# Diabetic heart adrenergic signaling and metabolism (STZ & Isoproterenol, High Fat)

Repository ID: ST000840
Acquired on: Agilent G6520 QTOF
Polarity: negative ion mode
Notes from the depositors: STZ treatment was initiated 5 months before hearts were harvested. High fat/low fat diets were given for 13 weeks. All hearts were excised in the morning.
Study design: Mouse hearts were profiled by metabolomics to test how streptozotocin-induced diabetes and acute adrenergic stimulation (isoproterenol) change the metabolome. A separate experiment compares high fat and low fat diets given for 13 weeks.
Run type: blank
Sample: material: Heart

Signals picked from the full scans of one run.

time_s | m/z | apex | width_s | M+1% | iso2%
269 | 372.099 | 1.5e3 | 12 | - | -
270 | 242.144 | 3.3e3 | 8 | - | -
270 | 337.223 | 2.8e3 | 23 | - | -
270 | 157.078 | 2.7e3 | 10 | - | -
270 | 479.159 | 1.5e3 | 36 | - | -
271 | 609.351 | 4.4e3 | 19 | 51 | -
271 | 163.067 | 4.2e3 | 9 | - | -
271 | 633.484 | 1.5e3 | 19 | 48 | -
272 | 486.285 | 4.2e3 | 49 | - | -
272 | 339.311 | 4.0e3 | 23 | 31 | -
272 | 309.163 | 2.6e3 | 6 | - | -
272 | 577.350 | 2.5e3 | 14 | 43 | -
272 | 269.949 | 2.0e3 | 8 | - | -
272 | 293.174 | 1.6e3 | 7 | - | -
272 | 608.360 | 1.5e3 | 17 | - | -
272 | 714.484 | 1.4e3 | 22 | - | -
273 | 201.139 | 5.9e3 | 12 | - | -
273 | 132.038 | 3.4e3 | 10 | - | -
273 | 327.218 | 2.2e3 | 28 | - | -
273 | 359.104 | 1.5e3 | 27 | - | -
273 | 1132.968 | 1.4e3 | 9 | - | -
274 | 265.167 | 2.9e3 | 13 | 25 | -
274 | 275.988 | 2.2e3 | 12 | - | -
274 | 814.525 | 2.1e3 | 13 | 58 | -
274 | 1090.089 | 1.8e3 | 13 | 42 | -
274 | 242.069 | 1.4e3 | 6 | - | -
274 | 131.029 | 1.4e3 | 8 | - | -
275 | 573.375 | 3.1e3 | 18 | 34 | -
275 | 375.201 | 2.8e3 | 31 | - | -
275 | 271.090 | 2.6e3 | 34 | - | -
275 | 342.134 | 2.3e3 | 22 | 28 | -
275 | 390.129 | 2.1e3 | 22 | - | -
275 | 277.004 | 2.0e3 | 24 | - | -
275 | 787.565 | 1.7e3 | 20 | 51 | -
276 | 253.132 | 3.5e3 | 15 | - | -
276 | 283.011 | 3.2e3 | 20 | - | -
276 | 600.212 | 1.9e3 | 41 | - | -
276 | 422.213 | 1.9e3 | 32 | - | -
276 | 489.342 | 1.7e3 | 9 | - | -
276 | 479.155 | 1.4e3 | 16 | - | -
277 | 285.082 | 3.9e3 | 30 | - | -
277 | 353.217 | 3.9e3 | 24 | 28 | -
277 | 465.126 | 3.1e3 | 17 | 41 | -
277 | 349.189 | 2.7e3 | 22 | - | -
277 | 103.049 | 1.8e3 | 28 | - | -
277 | 371.182 | 1.8e3 | 13 | - | -
277 | 176.032 | 1.6e3 | 44 | - | -
277 | 496.254 | 1.4e3 | 12 | - | -
277 | 921.600 | 1.4e3 | 29 | 54 | -
278 | 173.108 | 5.8e3 | 10 | 12 | -
278 | 263.025 | 5.4e3 | 26 | - | -
278 | 411.185 | 2.6e3 | 14 | - | -
278 | 218.988 | 2.0e3 | 11 | - | -
278 | 361.086 | 1.8e3 | 25 | - | -
279 | 599.210 | 3.9e3 | 36 | - | -
279 | 241.168 | 3.7e3 | 7 | - | -
279 | 191.097 | 3.0e3 | 13 | - | -
279 | 318.989 | 2.3e3 | 30 | - | -
279 | 1078.088 | 2.1e3 | 9 | - | -
279 | 243.182 | 2.0e3 | 17 | - | -
279 | 734.506 | 1.7e3 | 27 | 50 | 49
280 | 205.082 | 3.5e3 | 8 | - | -
280 | 544.428 | 1.7e3 | 19 | 46 | 48
280 | 487.093 | 1.6e3 | 17 | - | -
280 | 320.986 | 1.6e3 | 26 | - | -
281 | 1008.611 | 2.6e3 | 24 | 68 | 33
281 | 489.333 | 2.1e3 | 8 | - | -
281 | 151.044 | 1.6e3 | 14 | - | -
281 | 280.984 | 1.5e3 | 16 | - | -
282 | 207.001 | 4.2e3 | 10 | - | -
282 | 142.058 | 4.1e3 | 27 | - | -
282 | 222.075 | 1.9e3 | 5 | - | -
283 | 429.142 | 3.6e3 | 21 | 34 | -
283 | 211.070 | 2.9e3 | 36 | - | -
283 | 778.486 | 2.5e3 | 27 | - | -
283 | 347.242 | 2.4e3 | 11 | 30 | -
284 | 233.002 | 2.9e3 | 20 | - | -
284 | 147.106 | 2.0e3 | 12 | - | -
284 | 333.192 | 3.9e3 | 25 | - | -
284 | 377.069 | 2.6e3 | 58 | - | -
284 | 262.032 | 2.3e3 | 24 | - | -
284 | 465.260 | 2.1e3 | 12 | - | -
284 | 126.897 | 2.0e3 | 9 | - | -
285 | 260.011 | 3.4e3 | 10 | - | -
285 | 205.078 | 3.0e3 | 10 | - | -
285 | 107.037 | 1.9e3 | 9 | - | -
285 | 489.327 | 1.8e3 | 10 | - | -
285 | 209.105 | 1.6e3 | 10 | - | -
286 | 397.206 | 5.5e3 | 15 | 25 | -
286 | 211.122 | 4.1e3 | 26 | - | -
286 | 284.253 | 2.0e3 | 42 | - | -
287 | 425.164 | 4.9e3 | 13 | 29 | -
287 | 483.276 | 1.9e3 | 11 | - | -
288 | 487.305 | 5.5e3 | 15 | 36 | -
288 | 283.142 | 2.0e3 | 11 | - | -
290 | 443.114 | 1.5e3 | 29 | - | -
291 | 311.208 | 5.6e3 | 12 | 22 | -
291 | 556.303 | 3.4e3 | 13 | 33 | -
291 | 149.041 | 1.6e3 | 20 | - | -
292 | 222.102 | 2.7e3 | 6 | - | -
292 | 155.098 | 2.1e3 | 14 | - | -
292 | 125.011 | 1.5e3 | 36 | - | -
292 | 900.474 | 1.4e3 | 35 | - | -
293 | 151.031 | 1.8e3 | 14 | - | -
293 | 483.270 | 1.7e3 | 7 | - | -
294 | 469.341 | 1.7e3 | 10 | - | -
294 | 898.466 | 1.6e3 | 38 | - | -
295 | 110.970 | 3.3e3 | 9 | - | -
295 | 173.075 | 3.3e3 | 9 | - | -
295 | 220.067 | 2.0e3 | 7 | - | -
295 | 535.201 | 1.8e3 | 15 | 52 | -
295 | 570.443 | 1.4e3 | 25 | - | -
296 | 432.294 | 4.6e3 | 12 | - | -
296 | 227.986 | 2.5e3 | 9 | - | -
296 | 804.509 | 2.3e3 | 29 | 45 | -
296 | 475.309 | 1.8e3 | 13 | - | -
298 | 443.263 | 3.3e3 | 13 | 32 | 29
298 | 381.140 | 2.5e3 | 13 | 29 | -
298 | 157.077 | 1.9e3 | 18 | - | -
298 | 375.273 | 1.8e3 | 12 | - | -
299 | 329.219 | 3.4e3 | 35 | 24 | -
299 | 211.082 | 3.1e3 | 8 | - | -
299 | 836.515 | 1.5e3 | 40 | 60 | -
300 | 433.304 | 1.8e3 | 10 | - | -
300 | 166.042 | 1.4e3 | 9 | - | -
302 | 245.996 | 5.7e3 | 11 | - | -
302 | 113.090 | 2.1e3 | 19 | - | -
302 | 314.090 | 1.7e3 | 10 | - | -
303 | 1057.992 | 5.2e3 | 8 | 28 | -
303 | 93.029 | 3.4e3 | 13 | - | -
303 | 245.070 | 2.0e3 | 11 | - | -
304 | 252.033 | 3.3e3 | 10 | 16 | -
304 | 188.017 | 2.0e3 | 19 | - | -
305 | 171.094 | 5.5e3 | 9 | 12 | -
305 | 199.159 | 2.0e3 | 16 | - | -
307 | 115.052 | 3.9e3 | 20 | - | -
307 | 790.529 | 3.1e3 | 45 | 56 | -
310 | 172.951 | 1.8e3 | 34 | - | -
310 | 389.257 | 1.5e3 | 12 | - | -
311 | 292.064 | 2.5e3 | 4 | - | -
311 | 385.222 | 1.6e3 | 17 | - | -
312 | 765.527 | 1.7e3 | 45 | - | -
312 | 119.940 | 1.5e3 | 13 | - | -
313 | 61.984 | 2.0e3 | 11 | - | -
314 | 727.434 | 1.9e3 | 40 | - | -
315 | 270.195 | 3.0e3 | 12 | - | -
315 | 812.515 | 2.7e3 | 40 | - | -
315 | 200.119 | 2.1e3 | 12 | - | -
315 | 171.127 | 1.4e3 | 7 | - | -
316 | 294.046 | 5.1e3 | 12 | 17 | -
316 | 107.043 | 4.2e3 | 10 | - | -
316 | 780.519 | 3.4e3 | 35 | - | -
316 | 820.512 | 2.2e3 | 19 | 30 | -
316 | 256.082 | 1.6e3 | 26 | - | -
316 | 876.473 | 1.6e3 | 47 | - | -
317 | 222.982 | 4.2e3 | 11 | - | -
317 | 767.508 | 2.8e3 | 48 | - | -
317 | 1036.009 | 2.2e3 | 12 | 51 | -
317 | 433.273 | 1.9e3 | 6 | - | -
317 | 911.592 | 1.5e3 | 40 | - | -
318 | 213.007 | 3.8e3 | 10 | - | -
318 | 721.455 | 2.9e3 | 42 | 70 | -
318 | 152.035 | 2.0e3 | 38 | - | -
318 | 199.161 | 1.8e3 | 11 | - | -
318 | 318.084 | 1.7e3 | 30 | - | -
319 | 167.027 | 3.7e3 | 9 | - | -
319 | 170.997 | 3.1e3 | 46 | - | -
319 | 695.441 | 2.0e3 | 45 | 60 | -
320 | 146.074 | 5.6e3 | 40 | - | -
320 | 431.299 | 5.4e3 | 13 | - | -
320 | 256.956 | 2.7e3 | 10 | - | -
320 | 197.064 | 2.3e3 | 16 | - | -
320 | 768.503 | 1.4e3 | 59 | - | -
321 | 258.954 | 2.6e3 | 9 | - | -
322 | 781.522 | 1.8e3 | 31 | 40 | -
322 | 188.011 | 1.8e3 | 9 | - | -
323 | 267.062 | 3.7e3 | 29 | 18 | -
323 | 102.050 | 1.6e3 | 50 | - | -
324 | 183.042 | 3.9e3 | 9 | - | -
324 | 184.044 | 3.2e3 | 10 | - | -
324 | 202.052 | 2.9e3 | 7 | - | -
324 | 598.287 | 2.1e3 | 12 | - | -
324 | 154.938 | 1.4e3 | 66 | - | -
325 | 108.038 | 4.7e3 | 8 | - | -
325 | 130.067 | 4.5e3 | 6 | - | -
325 | 1010.616 | 2.4e3 | 10 | 67 | -
325 | 220.106 | 1.9e3 | 25 | - | -
325 | 503.302 | 1.8e3 | 14 | - | -
325 | 986.616 | 1.4e3 | 8 | - | -
325 | 263.009 | 1.4e3 | 10 | - | -
326 | 766.506 | 5.7e3 | 47 | - | -
326 | 571.267 | 3.2e3 | 10 | 36 | -
326 | 159.034 | 3.0e3 | 7 | - | -
326 | 277.142 | 2.8e3 | 30 | - | -
326 | 211.070 | 2.5e3 | 32 | - | -
326 | 369.211 | 2.2e3 | 17 | - | -
326 | 445.275 | 1.5e3 | 5 | - | -
327 | 147.041 | 4.6e3 | 7 | - | -
327 | 497.259 | 4.5e3 | 11 | 37 | -
327 | 183.088 | 2.1e3 | 10 | - | -
